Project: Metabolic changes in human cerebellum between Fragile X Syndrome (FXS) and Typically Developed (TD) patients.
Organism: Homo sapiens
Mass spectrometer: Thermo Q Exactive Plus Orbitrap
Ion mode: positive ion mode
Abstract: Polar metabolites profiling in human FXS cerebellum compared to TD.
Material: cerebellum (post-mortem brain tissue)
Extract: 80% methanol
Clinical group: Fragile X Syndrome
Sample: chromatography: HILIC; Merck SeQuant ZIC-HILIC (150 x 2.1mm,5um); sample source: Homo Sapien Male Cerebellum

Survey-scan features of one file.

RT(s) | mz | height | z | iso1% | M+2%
314 | 159.157 | 2.2e4 | - | - | -
315 | 74.095 | 4.8e4 | - | - | -
315 | 113.103 | 3.6e4 | - | - | -
315 | 143.118 | 3.1e4 | - | - | -
315 | 236.073 | 2.9e4 | - | - | -
315 | 83.050 | 2.9e4 | - | - | -
315 | 184.889 | 2.5e4 | - | - | -
315 | 168.123 | 2.4e4 | - | - | -
315 | 126.103 | 2.2e4 | - | - | -
315 | 87.056 | 2.2e4 | - | - | -
316 | 209.092 | 5.1e4 | - | - | -
316 | 174.076 | 3.7e4 | - | - | -
316 | 134.081 | 3.3e4 | - | - | -
316 | 88.079 | 3.2e4 | - | - | -
316 | 164.107 | 2.8e4 | - | - | -
316 | 212.165 | 2.6e4 | - | - | -
318 | 445.164 | 3.6e4 | - | - | -
318 | 551.631 | 3.1e4 | - | - | -
318 | 185.048 | 3.0e4 | - | - | -
318 | 136.112 | 3.0e4 | - | - | -
318 | 119.126 | 2.5e4 | - | - | -
318 | 209.069 | 2.2e4 | - | - | -
318 | 112.100 | 2.1e4 | - | - | -
318 | 182.190 | 2.0e4 | - | - | -
318 | 182.118 | 1.8e4 | - | - | -
318 | 133.101 | 1.6e4 | - | - | -
319 | 272.070 | 5.1e4 | - | - | -
319 | 278.248 | 2.8e4 | - | - | -
319 | 269.040 | 2.6e4 | - | - | -
319 | 176.066 | 2.3e4 | - | - | -
319 | 223.119 | 2.2e4 | - | - | -
319 | 212.033 | 2.1e4 | - | - | -
321 | 122.077 | 3.5e4 | - | - | -
321 | 173.128 | 3.4e4 | - | - | -
321 | 113.112 | 3.0e4 | - | - | -
321 | 243.170 | 2.2e4 | - | - | -
321 | 171.185 | 2.1e4 | - | - | -
321 | 666.469 | 1.8e4 | - | - | -
322 | 106.053 | 3.0e4 | - | - | -
322 | 160.116 | 2.5e4 | - | - | -
